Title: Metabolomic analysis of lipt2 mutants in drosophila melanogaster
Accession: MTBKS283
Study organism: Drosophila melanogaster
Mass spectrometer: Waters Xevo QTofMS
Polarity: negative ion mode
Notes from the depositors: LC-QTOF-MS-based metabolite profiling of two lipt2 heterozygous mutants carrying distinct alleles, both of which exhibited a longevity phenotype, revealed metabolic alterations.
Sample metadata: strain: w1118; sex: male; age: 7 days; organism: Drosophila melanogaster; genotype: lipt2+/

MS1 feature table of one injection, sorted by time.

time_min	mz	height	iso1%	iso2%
15.40	182.987	1.2e1	-	-
15.40	330.275	2.0e0	-	-
15.41	194.982	7.1e0	-	-
15.41	520.379	3.0e0	-	-
15.44	339.220	7.9e0	-	-
15.46	91.006	1.0e1	-	-
15.46	114.987	4.1e0	-	-
15.47	711.544	8.1e0	-	-
15.47	171.136	5.1e0	-	-
15.47	239.070	5.1e0	-	-
15.48	113.988	1.0e1	-	-
15.48	87.043	4.1e0	-	-
15.48	141.086	1.1e0	-	-
15.49	91.002	1.5e1	-	-
15.49	146.046	3.0e0	-	-
15.49	60.014	2.0e0	-	-
15.50	109.040	3.0e0	-	-
15.50	782.500	2.7e0	-	-
15.51	102.953	8.2e0	-	-
15.51	75.009	4.1e0	-	-
15.53	128.001	1.2e1	-	-
15.54	103.042	4.7e0	-	-
15.54	409.271	2.0e0	-	-
15.55	388.109	3.0e0	-	-
15.56	895.553	1.3e1	-	-
15.57	764.544	7.1e0	-	-
15.57	159.065	4.9e0	-	-
15.57	145.053	4.1e0	-	-
15.57	90.029	3.0e0	-	-
15.57	97.008	3.0e0	-	-
15.57	82.946	2.0e0	-	-
15.58	460.335	1.2e1	-	-
15.58	126.935	6.1e0	-	-
15.60	248.959	1.2e1	-	-
15.60	98.944	1.0e1	-	-
15.60	262.976	9.7e0	-	-
15.60	323.222	5.1e0	-	-
15.60	84.989	5.1e0	-	-
15.60	61.988	4.1e0	-	-
15.61	60.020	5.1e0	-	-
15.61	441.391	3.0e0	-	-
15.62	727.520	6.1e0	-	-
15.62	110.977	3.0e0	-	-
15.63	656.496	6.1e0	-	-
15.63	114.986	5.1e0	-	-
15.64	697.511	4.1e0	-	-
15.65	121.032	4.1e0	-	-
15.67	173.115	6.1e0	-	-
15.68	302.972	6.1e0	-	-
15.69	819.584	6.1e0	-	-
15.70	884.547	1.1e1	-	-
15.70	209.006	9.9e0	-	-
15.70	805.584	9.8e0	-	-
15.70	309.016	6.1e0	-	-
15.71	157.126	8.1e0	-	-
15.71	60.015	7.1e0	-	-
15.72	143.218	2.0e0	-	-
15.74	256.230	1.4e1	-	-
15.74	886.632	4.1e0	-	-
15.75	610.482	1.3e1	-	-
15.75	790.569	7.1e0	-	-
15.75	683.512	7.1e0	-	-
15.76	302.972	6.1e0	-	-
15.77	830.603	1.3e1	-	-
15.77	194.987	9.1e0	-	-
15.78	101.020	4.1e0	-	-
15.79	223.018	1.2e1	-	-
15.79	121.030	7.1e0	-	-
15.81	143.106	1.3e1	-	-
15.81	105.017	8.1e0	-	-
15.81	90.025	3.0e0	-	-
15.82	460.329	1.3e1	-	-
15.82	120.030	4.1e0	-	-
15.83	460.341	1.4e1	-	-
15.83	329.267	8.1e0	-	-
15.83	387.116	8.1e0	-	-
15.83	132.946	7.0e0	-	-
15.84	505.327	1.4e1	-	-
15.85	262.978	1.0e1	-	-
15.86	301.243	9.1e0	-	-
15.86	307.232	7.5e0	-	-
15.86	626.520	4.1e0	-	-
15.88	148.055	5.8e0	-	-
15.88	104.958	5.1e0	-	-
15.89	465.349	1.2e1	-	-
15.89	591.282	7.1e0	-	-
15.89	115.925	4.1e0	-	-
15.89	200.130	3.4e0	-	-
15.89	87.049	3.0e0	-	-
15.90	711.527	1.3e1	-	-
15.90	101.025	4.1e0	-	-
15.90	82.946	3.3e0	-	-
15.90	113.792	2.0e0	-	-
15.91	116.971	6.5e0	-	-
15.91	295.001	3.0e0	-	-
15.92	143.025	1.1e1	-	-
15.92	115.037	4.1e0	-	-
15.92	129.050	3.0e0	-	-
15.95	111.027	6.1e0	-	-
15.95	882.506	4.1e0	-	-
15.96	115.073	6.3e0	-	-
15.97	157.009	1.1e1	-	-
15.97	144.076	3.0e0	-	-
15.99	194.988	1.2e1	-	-
15.99	127.829	4.1e0	-	-
16.00	845.616	9.1e0	-	-
16.02	507.342	5.6e0	-	-
16.03	84.988	1.0e1	-	-
16.03	102.932	7.1e0	-	-
16.03	170.002	2.0e0	-	-
16.03	114.578	2.0e0	-	-
16.04	280.233	1.2e1	-	-
16.06	613.492	5.1e0	-	-
16.06	833.616	4.1e0	-	-
16.06	109.043	3.0e0	-	-
16.07	276.994	1.1e1	-	-
16.07	68.996	6.1e0	-	-
16.07	305.042	6.1e0	-	-
16.09	234.982	1.3e1	-	-
16.09	126.935	1.0e1	-	-
16.09	82.945	5.1e0	-	-
16.10	818.570	6.1e0	-	-
16.10	480.364	5.1e0	-	-
16.10	75.008	4.1e0	-	-
16.10	674.910	3.0e0	-	-
16.11	330.965	1.3e1	-	-
16.11	132.939	1.2e1	-	-
16.11	166.997	6.1e0	-	-
16.11	87.048	4.1e0	-	-
16.11	115.919	3.0e0	-	-
16.11	852.853	2.0e0	-	-
16.12	135.044	5.1e0	-	-
16.13	105.017	1.0e1	-	-
16.13	110.978	4.1e0	-	-
16.14	339.242	9.1e0	-	-
16.14	116.973	4.1e0	-	-
16.16	351.259	1.1e1	-	-
16.16	700.507	1.1e1	-	-
16.16	262.975	1.0e1	-	-
16.16	61.990	3.0e0	-	-
16.17	129.977	1.0e1	-	-
16.17	88.981	3.0e0	-	-
16.17	113.117	2.0e0	-	-
16.18	302.968	1.1e1	-	-
16.18	452.939	8.1e0	-	-
16.18	492.970	3.0e0	-	-
16.19	102.932	1.1e1	-	-
16.19	104.958	4.1e0	-	-
16.20	591.278	1.3e1	-	-
16.20	182.990	7.7e0	-	-
16.20	82.951	3.0e0	-	-
16.21	742.556	7.1e0	-	-
16.23	285.269	8.4e0	-	-
16.24	713.514	3.0e0	-	-
16.24	101.062	3.0e0	-	-
16.25	351.252	1.4e1	-	-
16.25	230.868	1.3e1	-	-
16.25	282.257	1.3e1	-	-
16.25	129.055	4.4e0	-	-
16.25	87.049	3.0e0	-	-
16.26	359.002	7.1e0	-	-
16.27	316.961	1.3e1	-	-
16.27	125.045	9.1e0	-	-
16.27	451.359	7.1e0	-	-
16.27	131.174	3.0e0	-	-
16.28	342.120	3.0e0	-	-
16.31	384.945	9.0e0	-	-
16.32	91.002	1.3e1	-	-
16.32	329.280	7.1e0	-	-
16.32	253.218	6.1e0	-	-
16.33	200.863	1.0e1	-	-
16.33	876.834	4.1e0	-	-
16.34	101.027	3.0e0	-	-
16.35	110.975	3.0e0	-	-
16.37	316.948	1.4e1	-	-
16.37	114.165	4.1e0	-	-
16.38	197.002	1.3e1	-	-
16.38	114.990	8.4e0	-	-
16.38	339.234	8.1e0	-	-
16.38	97.012	3.0e0	-	-
16.39	166.988	7.2e0	-	-
16.39	104.956	4.0e0	-	-
16.40	129.265	2.0e0	-	-
16.41	505.342	1.1e1	-	-
16.41	493.377	4.1e0	-	-
16.41	123.006	4.1e0	-	-
16.41	84.942	3.0e0	-	-
16.44	121.031	8.1e0	-	-
16.44	330.966	7.1e0	-	-
16.44	352.268	4.1e0	-	-
16.44	83.008	4.1e0	-	-
16.46	113.103	3.0e0	-	-
16.47	351.248	1.0e1	-	-
16.47	506.339	6.1e0	-	-
16.47	118.991	3.0e0	-	-
16.48	129.049	6.1e0	-	-
16.48	109.041	5.1e0	-	-
16.48	726.564	3.0e0	-	-
16.48	638.574	2.0e0	-	-
16.49	282.254	1.3e1	-	-
